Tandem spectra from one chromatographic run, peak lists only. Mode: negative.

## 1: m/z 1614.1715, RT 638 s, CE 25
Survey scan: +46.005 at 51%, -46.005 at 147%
81.951=8
160.446=8
160.658=8
166.811=7
253.219=9
255.234=41
281.250=100
283.265=45
303.234=95
371.683=8
388.124=8
744.557=79
794.574=82
1575.729=10

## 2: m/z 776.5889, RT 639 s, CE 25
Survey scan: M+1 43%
152.995=10
168.043=3
241.218=55
253.218=17
255.234=68
267.234=54
281.250=100
282.253=53
283.266=25
284.269=20
329.251=18
466.334=3
478.334=3
492.348=4
716.565=87

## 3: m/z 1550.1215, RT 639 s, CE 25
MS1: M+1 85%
78.958=6
140.012=7
152.996=3
196.038=5
229.196=5
281.250=5
283.238=12
283.270=66
284.269=4
327.234=100
419.261=5
462.301=3
480.312=17
701.509=4
702.521=5
703.529=4
789.548=3
790.543=88

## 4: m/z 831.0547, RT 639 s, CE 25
281.250=100
282.253=18
506.328=3
770.573=11
771.577=11

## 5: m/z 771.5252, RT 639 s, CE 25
168.043=3
281.250=100
282.253=70
507.330=3

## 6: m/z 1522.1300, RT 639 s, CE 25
75.793=25
76.736=24
130.752=23
133.362=21
184.275=24
281.252=27
301.948=64
303.236=26
316.719=24
327.234=100
328.238=45
420.268=26
563.348=24
736.532=33
761.536=53
790.545=60
1351.164=29

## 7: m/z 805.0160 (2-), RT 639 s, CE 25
253.217=5
255.234=38
256.237=4
281.250=100
282.253=11
480.313=6
744.558=56
745.561=24

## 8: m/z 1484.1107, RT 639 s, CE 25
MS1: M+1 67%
253.219=17
279.234=100
436.286=7
698.517=39
724.530=6

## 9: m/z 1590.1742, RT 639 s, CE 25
255.234=15
281.250=100
506.327=3
744.558=32
770.574=33

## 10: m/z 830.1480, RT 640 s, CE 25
281.250=100
506.329=4
770.573=32

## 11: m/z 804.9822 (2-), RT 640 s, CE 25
253.217=5
255.234=37
256.237=3
281.250=100
282.253=12
480.313=5
744.558=60
745.562=23

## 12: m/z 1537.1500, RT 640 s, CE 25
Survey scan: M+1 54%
122.272=10
241.218=19
255.233=43
281.250=100
282.252=28
303.235=20
327.233=11
329.250=57
330.253=24
422.441=11
479.798=13
690.539=13
691.555=14
716.568=26
717.565=18
744.557=31
745.560=21
750.548=35
751.549=24
771.576=11
776.552=28
777.560=14

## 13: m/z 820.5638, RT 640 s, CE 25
168.043=9
224.069=6
259.244=4
281.250=56
283.265=54
285.259=8
303.234=56
309.281=21
329.250=100
357.281=4
508.344=7
534.359=4
770.573=13

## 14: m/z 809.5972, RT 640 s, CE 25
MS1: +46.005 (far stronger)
95.989=33
120.058=33
255.234=37
257.239=38
279.695=36
281.248=100
282.253=97
283.256=85
301.903=42
749.571=67
809.588=41

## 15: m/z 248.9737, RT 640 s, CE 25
134.899=1
149.867=1
159.118=1
248.974=100

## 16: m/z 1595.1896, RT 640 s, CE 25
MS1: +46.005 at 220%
81.970=17
106.993=19
143.557=20
149.620=24
188.219=22
189.063=21
281.249=100
282.252=85
283.257=33
284.259=21
461.201=23
599.706=22
1267.345=24

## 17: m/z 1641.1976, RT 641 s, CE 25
108.294=6
112.658=6
148.079=6
188.215=6
201.596=6
281.250=100
282.252=26
283.266=23
303.235=62
304.238=13
329.251=16
415.717=7
745.563=7
770.576=36
771.572=25
794.570=25
795.580=30
820.583=9
821.586=7
1354.793=8

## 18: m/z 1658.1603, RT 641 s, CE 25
100.669=7
112.229=8
112.985=100
118.869=9
131.865=7
157.532=7
281.251=13
421.289=7
424.921=8

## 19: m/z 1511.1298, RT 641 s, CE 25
95.851=6
105.634=5
116.032=6
147.940=5
185.456=5
216.472=8
279.234=100
280.238=25
281.249=8
303.234=11
400.836=6
580.722=6
724.539=29
725.538=30
750.549=7
1264.523=9

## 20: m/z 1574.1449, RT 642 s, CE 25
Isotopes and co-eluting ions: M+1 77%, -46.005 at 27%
78.958=26
152.995=41
226.919=3
255.234=4
281.249=47
283.265=95
301.898=5
305.250=6
417.243=15
419.258=70
437.270=27
669.327=3
701.515=100
728.568=4
744.565=5
754.582=6
770.574=7
788.547=78
1229.021=3

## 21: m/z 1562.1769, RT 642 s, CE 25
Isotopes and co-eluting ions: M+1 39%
253.217=4
255.234=6
267.234=27
281.250=100
282.252=10
283.266=12
301.903=4
329.250=4
355.267=8
356.271=6
716.563=34
770.574=36
775.553=24
776.557=23

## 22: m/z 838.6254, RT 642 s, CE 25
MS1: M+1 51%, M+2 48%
255.234=100
305.250=12
329.250=3
331.266=16
540.371=4
778.597=46

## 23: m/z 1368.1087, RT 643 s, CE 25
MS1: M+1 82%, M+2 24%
281.215=5
281.250=100
506.330=7
648.169=3
770.574=57

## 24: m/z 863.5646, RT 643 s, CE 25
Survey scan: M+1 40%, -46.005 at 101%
78.958=5
152.995=10
169.913=2
223.002=9
241.013=34
270.181=2
281.250=52
282.253=7
283.267=30
284.247=4
297.039=5
327.235=15
328.238=11
367.684=2
417.242=2
419.258=19
493.348=3
581.316=13
609.575=2
645.288=2
803.588=19
863.568=100

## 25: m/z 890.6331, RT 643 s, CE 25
78.958=13
152.996=42
223.002=35
241.013=100
242.017=9
262.872=8
283.266=79
284.268=46
297.039=16
307.266=77
308.269=71
309.280=11
315.050=10
355.266=50
419.260=27
420.261=26
581.313=22
582.314=29
636.637=8
711.456=9
830.617=24

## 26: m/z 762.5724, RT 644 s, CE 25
241.217=4
253.218=53
255.234=12
285.260=6
301.218=5
303.235=4
327.234=7
329.250=100
357.281=4
432.291=6
450.300=12
466.333=3
702.547=25

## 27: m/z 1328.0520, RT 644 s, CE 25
260.825=24
271.065=25
283.239=32
283.269=43
301.950=38
327.234=100
462.931=29
790.546=58

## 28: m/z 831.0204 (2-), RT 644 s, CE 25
281.250=100
282.253=10
506.326=5
770.574=45
771.577=16

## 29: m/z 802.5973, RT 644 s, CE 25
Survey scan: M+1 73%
78.958=4
152.995=4
168.043=4
253.218=17
267.234=100
279.234=16
281.250=52
283.239=11
327.234=28
419.260=4
474.334=5
478.331=3
492.348=16
701.516=4
742.581=62

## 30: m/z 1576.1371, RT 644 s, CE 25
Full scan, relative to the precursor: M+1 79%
78.958=14
152.996=11
196.039=5
229.196=6
281.251=21
282.254=7
283.270=93
284.270=10
327.235=100
419.258=11
420.263=9
421.037=4
421.257=4
480.311=21
701.518=14
702.522=17
703.516=7
788.550=9
789.551=15
790.543=94
790.712=5
791.555=5

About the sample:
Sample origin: Homo sapiens
Mass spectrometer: ABI Sciex 6600 TripleTOF
Preparation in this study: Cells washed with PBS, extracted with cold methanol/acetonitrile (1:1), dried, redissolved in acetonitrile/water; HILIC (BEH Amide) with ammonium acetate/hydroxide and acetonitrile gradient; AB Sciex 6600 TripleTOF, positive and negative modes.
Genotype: circLARP2 knockout
Material: Cultured cells
Strain: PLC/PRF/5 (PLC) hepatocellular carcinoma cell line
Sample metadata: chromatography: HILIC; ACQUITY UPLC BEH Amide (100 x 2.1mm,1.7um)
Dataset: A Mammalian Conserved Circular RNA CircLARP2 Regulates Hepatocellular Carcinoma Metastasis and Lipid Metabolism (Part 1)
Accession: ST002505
